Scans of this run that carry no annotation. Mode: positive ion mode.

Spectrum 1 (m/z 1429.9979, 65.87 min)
574.7401/22
575.5026/21
576.6127/58
577.6740/15
578.6379/30
601.6448/37
602.6828/48
603.6472/15
765.9200/14
823.6892/13
846.7067/11
849.5269/30
850.5605/14
851.5963/21
852.6844/20
853.8539/26
854.6139/17
865.7877/16
880.7838/22
904.8169/45
905.8594/48
906.7948/52
1073.0259/15
1144.4044/11
1145.3774/11
1154.3373/12
1177.9662/14
1237.2255/12
1315.3254/11
1337.0679/17
1356.3533/20
1369.3308/11
1370.1862/18
1411.2288/21
1412.2096/100
1417.5604/30

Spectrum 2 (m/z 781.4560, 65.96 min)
277.2286/1
291.2629/1
293.2927/1
305.3278/1
319.2981/1
339.9847/19
389.4078/42
407.3687/100
656.7652/2
762.5474/1
763.7770/5
764.4421/17

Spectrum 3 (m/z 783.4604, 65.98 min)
95.0851/7
109.1029/4
111.1351/7
146.9820/100
184.0733/99
185.0764/8
296.1176/4
322.1471/4
328.7763/6
336.0724/6
340.0080/8
347.2150/6
378.0373/5
438.5347/6
467.2468/6
478.0528/5
506.7543/5
567.6189/5
577.5166/27
578.5206/20
599.4999/74
600.5035/57
647.4323/6
697.7751/5
701.0394/5
723.4915/50
724.4933/46
739.5848/6
757.8024/6

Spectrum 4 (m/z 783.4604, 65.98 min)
184.0367/8
184.8840/1
340.0576/6
341.0729/3
342.0779/6
391.4816/12
409.4906/28
577.7027/2
599.6446/16
600.6863/9
658.7973/3
659.7589/2
723.5959/100
724.6265/54
725.8081/1
739.7025/4
740.8055/4
764.7743/6
765.7568/10
766.5384/13

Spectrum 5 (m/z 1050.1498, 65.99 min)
268.3004/11
269.3036/8
270.3072/1
272.2951/1
296.3316/11
297.3349/9
298.3382/2
300.3264/1
506.5668/3
507.5695/6
508.5732/3
524.5769/49
525.5799/100
526.5830/57
527.5865/5

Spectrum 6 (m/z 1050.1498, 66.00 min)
507.7337/1
525.0250/100
525.7704/93
526.5546/49

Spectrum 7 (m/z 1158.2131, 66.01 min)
434.4873/5
435.4502/2
498.4689/2
519.0673/2
532.4099/100
533.4175/61
534.4963/5
556.3942/3
573.7064/2
574.5626/3
575.4963/3
581.6097/2
657.0631/2
714.1415/2
738.7150/3
811.8171/3
875.7551/2
930.1189/3
940.8468/4
984.1715/2
1032.5166/2
1039.9340/3
1041.1223/2
1061.2229/3
1062.8424/2
1071.5342/3
1083.8730/3
1096.2175/3
1098.1179/5
1100.3502/7
1102.9366/2
1114.2715/2
1122.2959/2
1129.1993/2
1140.0367/24
1141.1726/8

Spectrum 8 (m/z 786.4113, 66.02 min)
95.0854/1
97.1005/1
124.9997/2
135.1172/1
184.0733/100
294.3156/2
311.2604/1
313.2725/2
339.2895/15
350.3780/1
367.3205/4
392.2925/4
395.3516/27
423.3839/2
448.3553/3
786.4149/13

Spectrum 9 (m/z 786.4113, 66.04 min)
183.9883/37
294.2910/2
313.3650/2
339.2643/12
364.3004/9
367.2763/3
390.2986/4
392.2936/100
393.2321/2
395.3757/33
410.5024/1
420.3469/15
423.4123/3
446.5201/2
447.5338/2
448.4091/65
474.3737/10
476.4016/6
601.6287/1
645.7427/4
725.7726/2
726.6456/2
768.6307/31
769.5660/1

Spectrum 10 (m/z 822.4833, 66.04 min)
184.0063/100
361.3608/2
367.3105/1
381.4306/1
400.4173/1
420.4496/1
440.2994/2
462.4677/3
465.6500/2
507.5566/2
521.6747/3
523.4286/2
548.4639/2
549.6483/3
563.7885/1
591.9584/2
605.7900/2
617.5137/1
637.5991/3
639.6664/2
642.8375/3
681.7686/6
698.7922/4
699.7034/2
724.7524/7
742.7424/1
763.6458/66
764.6557/3
779.7522/33
786.7840/2
787.6473/3
792.8071/2
803.7865/2
804.8210/7
805.5546/4
813.2740/1

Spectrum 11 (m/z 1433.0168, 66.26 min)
573.4109/8
611.5687/14
773.9113/13
813.6237/10
840.6750/11
849.3885/27
850.4937/28
857.4869/15
858.5303/33
859.7430/8
861.5162/8
870.8783/14
872.3782/9
885.1829/9
900.7275/9
907.7804/32
908.8334/43
958.2479/8
1029.8564/8
1119.0944/10
1135.5933/10
1160.7637/25
1163.2197/8
1188.0516/9
1216.2028/13
1234.1398/9
1238.9440/11
1284.4794/8
1313.1849/9
1372.3260/14
1373.1648/22
1375.0220/10
1387.2754/13
1389.5023/9
1414.9612/100
1415.8501/18

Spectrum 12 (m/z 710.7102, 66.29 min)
227.2621/6
283.3401/12
297.2280/10
325.3957/23
339.2920/5
353.3751/6
367.4371/4
395.4673/5
411.3890/100
437.4722/28
439.4479/79
451.4808/11
465.4902/76
467.4832/26
479.5029/5
493.5092/68
495.6058/7
507.6711/6
521.5764/97
535.6532/7
549.5446/57
563.6781/5
564.7399/6
565.7609/4
586.6281/10
612.7703/5
650.6804/9
652.8463/89
654.6450/8
655.8063/4
665.0751/5
669.2685/6
675.7525/9
691.6234/6
692.7408/62
693.7227/86

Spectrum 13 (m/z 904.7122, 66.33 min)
183.9995/100
309.3490/1
577.5708/2
578.6514/2
592.6189/3
594.6287/6
605.6953/2
620.7143/1
622.4705/1
630.7253/2
647.7070/1
711.2078/1
719.8688/1
720.8315/2
721.7993/3
762.7343/6
763.7347/20
817.7436/2
822.8257/2
843.7823/7
844.7485/84
845.7338/47
846.8134/4
860.7874/5
861.7371/3
868.4553/2
869.9160/1
886.0485/4
886.9996/13
887.8115/4

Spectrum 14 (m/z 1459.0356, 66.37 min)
575.6771/24
589.6874/21
601.6370/25
602.7476/12
717.5054/15
756.5539/11
831.6238/14
840.5155/10
841.5714/17
845.4817/10
848.6432/11
849.6476/11
850.6709/25
851.5439/18
852.7820/12
853.6530/77
857.6124/68
858.5753/38
867.5811/64
871.5463/89
874.7715/18
875.4808/24
876.6965/18
881.6221/20
883.5864/21
884.8723/30
885.6271/100
897.6681/27
899.5883/35
1099.8595/11
1269.3025/10
1305.7440/13
1398.6124/10
1399.9072/23
1440.2036/32
1441.2660/29

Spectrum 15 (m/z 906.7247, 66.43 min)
183.9808/53
184.9821/5
221.1250/2
266.9551/6
281.0102/10
285.0214/2
295.0768/2
298.9891/1
325.0702/4
341.0102/19
355.0772/58
356.0277/1
359.0465/4
415.1622/2
429.0920/100
430.0388/2
503.1442/7
577.3976/3
592.5708/5
593.9506/1
595.6005/1
620.7129/1
623.5906/1
649.7078/1
650.6689/1
651.3693/1
723.7895/4
765.7790/19
824.6874/6
846.6931/5
847.7435/9
848.9039/1
887.7837/2
888.9873/10
889.8990/1

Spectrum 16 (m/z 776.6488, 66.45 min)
183.9992/100
184.9830/6
186.0595/1
385.3020/3
390.2509/3
392.3195/9
538.4998/1
577.6078/2
591.6358/10
635.7939/7
652.6855/2
716.7755/1
733.6772/1
757.7505/1
758.7313/6

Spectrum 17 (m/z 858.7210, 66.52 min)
183.9916/100
184.9637/25
185.9802/8
593.5979/2
594.6165/2
673.6072/1
675.7669/1
717.7822/2
798.7706/1
799.7060/2
815.6588/4
839.9670/2
840.8530/4

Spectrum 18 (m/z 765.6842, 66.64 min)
184.0374/5
378.3968/5
481.3168/4
509.5374/5
551.6838/3
552.7040/5
580.7478/6
605.7258/4
619.7302/54
620.7382/11
623.7399/3
624.5856/13
625.5800/7
641.7646/46
642.7472/9
666.7715/4
667.5813/100
668.7264/6
669.7510/4
689.7308/4
691.0805/3
691.7564/3
704.7413/3
705.6223/6
706.7011/10
707.6210/33
709.7688/7
723.4901/16
729.8049/8
730.7640/6
736.0492/4
738.0698/3
747.6849/57
748.7511/15
749.7448/3
757.2020/3

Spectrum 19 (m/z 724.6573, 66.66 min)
213.1857/2
241.1810/2
269.2672/2
297.3177/4
311.2985/7
325.3747/2
339.3671/4
361.3640/33
364.3396/100
423.4327/5
437.5372/3
451.4731/9
453.5502/6
465.5612/9
467.4783/2
481.5038/4
484.3403/2
493.5654/8
507.5788/4
521.6110/11
535.6499/4
549.6542/7
577.8162/2
583.6609/4
600.6658/7
601.7409/2
626.6780/3
627.6648/4
665.7241/2
666.6623/11
681.6161/14
682.6663/5
689.7581/2
705.9351/6
706.8613/68
707.7523/26

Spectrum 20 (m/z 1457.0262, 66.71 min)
576.7039/26
577.6389/17
579.6870/10
601.6898/50
602.7044/29
603.6132/43
604.6627/66
605.7056/50
606.7020/22
607.6978/12
844.5200/9
849.6973/13
850.5891/17
851.6819/100
852.6531/59
853.6185/50
854.7820/14
855.6359/12
857.8197/9
863.7333/8
866.8247/8
878.7686/20
879.6003/43
880.6260/59
881.5961/53
882.5984/29
906.8566/12
994.7205/7
999.0969/8
1298.1997/8
1321.2982/7
1396.3967/16
1397.7047/10
1438.3644/17
1439.0583/23
1440.0012/10

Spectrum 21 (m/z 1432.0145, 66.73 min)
575.6423/24
576.7733/13
577.5569/29
601.8302/14
604.6449/52
826.6702/14
839.5785/22
843.4640/19
849.6997/25
854.2585/25
855.6154/18
856.6241/16
857.5903/61
869.8262/18
879.9036/22
880.7172/17
881.8008/26
882.7145/20
906.6958/58
908.0524/36
908.8394/40
1023.1383/16
1070.5978/15
1159.9426/42
1286.3452/15
1290.1674/31
1320.5138/14
1343.5476/17
1372.2955/26
1373.1860/22
1374.1985/16
1402.5416/16
1406.0352/26
1413.6826/41
1414.3986/100
1415.4723/18

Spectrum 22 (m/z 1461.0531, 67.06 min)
576.7094/39
598.7838/16
601.6861/27
834.6505/16
840.5308/14
841.5775/14
849.7112/18
853.6465/22
854.6071/49
857.2820/27
858.7271/16
859.6110/19
860.6509/19
867.6508/75
868.6118/46
871.6595/71
872.5861/86
873.6256/15
874.6642/20
875.5946/14
878.9249/32
879.7751/22
881.6492/19
882.6705/14
883.6410/40
885.7015/66
886.7415/100
897.6528/16
899.7253/19
900.6510/26
923.0760/15
1122.1129/21
1399.7532/16
1415.4397/14
1442.5242/17
1443.3857/91

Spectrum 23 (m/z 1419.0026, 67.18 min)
503.5820/10
613.6901/12
701.7734/13
808.9675/15
844.6469/20
853.8489/16
871.8313/25
880.0376/16
880.9249/55
881.9471/48
891.6715/17
981.4556/13
1014.1238/10
1063.2815/13
1070.1785/13
1098.0946/14
1116.0294/10
1153.2979/11
1163.1395/11
1164.6340/13
1276.2972/12
1313.8093/10
1317.1707/14
1328.7496/12
1331.9795/10
1340.3750/14
1342.2003/10
1343.2378/11
1344.3932/11
1358.3832/15
1361.6067/15
1364.7129/12
1375.5127/20
1400.3584/55
1401.3190/100
1410.1768/11

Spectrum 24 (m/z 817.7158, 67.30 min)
184.0011/100
184.9685/4
477.5494/2
478.4626/3
479.5002/1
632.7585/3
671.7526/1
675.8976/3
676.7714/49
693.7885/3
719.6306/1
757.9496/2
758.7043/2
759.7715/1
799.7616/15
800.8144/2

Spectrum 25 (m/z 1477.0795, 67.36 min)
95.0853/5
109.1015/5
121.1018/3
123.1165/3
152.8572/2
176.9930/5
225.1131/3
256.9592/11
263.2358/3
265.2529/3
274.9692/100
275.9719/5
278.9401/11
296.9501/6
343.1773/3
576.5107/3
577.5212/4
599.4980/3
601.5199/42
602.5225/40
603.5345/5
604.5450/6
610.6118/2
660.5419/3
790.9402/3
900.4651/3
983.1608/3
1034.4111/3
1044.3026/2
1085.2795/3
1136.9713/3
1146.3865/3
1249.5604/2
1327.8062/3
1329.4336/3
1379.8818/3

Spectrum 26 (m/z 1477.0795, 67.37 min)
575.8018/1
576.6931/2
599.6434/3
600.6089/4
601.6322/38
602.6206/33
603.6137/5
604.6205/4
627.7167/2
849.6233/3
850.5780/4
853.3152/1
855.6952/4
856.6656/3
857.6642/3
858.6204/3
871.7861/1
872.7657/3
873.5790/15
874.5685/15
875.5652/83
876.5573/100
877.7261/7
878.7322/7
881.6664/3
882.6339/4
883.6122/2
884.6455/2
899.5693/7
900.5886/5
901.5637/5
902.6708/7
904.7107/1
1194.8765/2
1196.9327/1
1459.1924/1

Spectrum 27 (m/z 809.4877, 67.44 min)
305.3413/1
321.3821/1
340.0222/16
417.4744/52
434.0745/2
435.4774/100
749.6787/1
791.0435/3
792.3535/16

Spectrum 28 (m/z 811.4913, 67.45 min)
182.1290/1
184.1088/7
195.1689/1
237.2389/2
263.1780/1
278.3440/1
291.3098/1
305.3726/2
317.3525/1
320.3926/2
339.9967/22
341.1137/11
342.0411/9
347.4206/1
349.4306/2
417.4468/52
418.4835/44
435.4647/100
436.4874/90
437.4737/68
627.6895/5
628.6120/3
630.8057/5
648.1494/1
648.7854/2
686.7774/4
687.7966/1
750.8195/4
751.6106/43
752.7232/26
753.9713/2
767.7797/12
768.7247/4
792.1450/4
793.5097/29
794.4895/40

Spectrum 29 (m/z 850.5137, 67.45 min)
95.0854/2
124.9992/2
146.9818/20
164.0087/2
184.0733/100
185.0768/2
186.0783/1
222.0151/1
274.9694/5
275.9734/1
279.2650/1
400.9952/1
576.5065/4
645.6179/9
667.6003/9
791.5927/27

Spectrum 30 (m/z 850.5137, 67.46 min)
183.9855/6
381.4401/1
437.3824/1
451.5012/2
465.4814/2
479.6815/1
493.5407/1
507.5380/1
549.5677/1
551.5988/2
575.6624/1
576.5724/12
577.5781/3
645.7534/2
651.7109/3
667.7313/3
709.7174/4
749.6290/1
751.6943/1
752.7469/2
768.6592/2
791.6240/100
792.7383/1
807.7550/5
815.8179/1
832.0951/3
832.9362/5
833.8568/3

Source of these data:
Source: Homo sapiens
MS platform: LTQ Orbitrap Velos
Study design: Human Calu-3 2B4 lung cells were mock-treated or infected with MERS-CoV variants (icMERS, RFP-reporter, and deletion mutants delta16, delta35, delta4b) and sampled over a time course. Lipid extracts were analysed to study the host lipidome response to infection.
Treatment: mock infection
Method: lipidomics, positive mode
Material: Calu-3 2B4 cells
Time: 24 hours
Project: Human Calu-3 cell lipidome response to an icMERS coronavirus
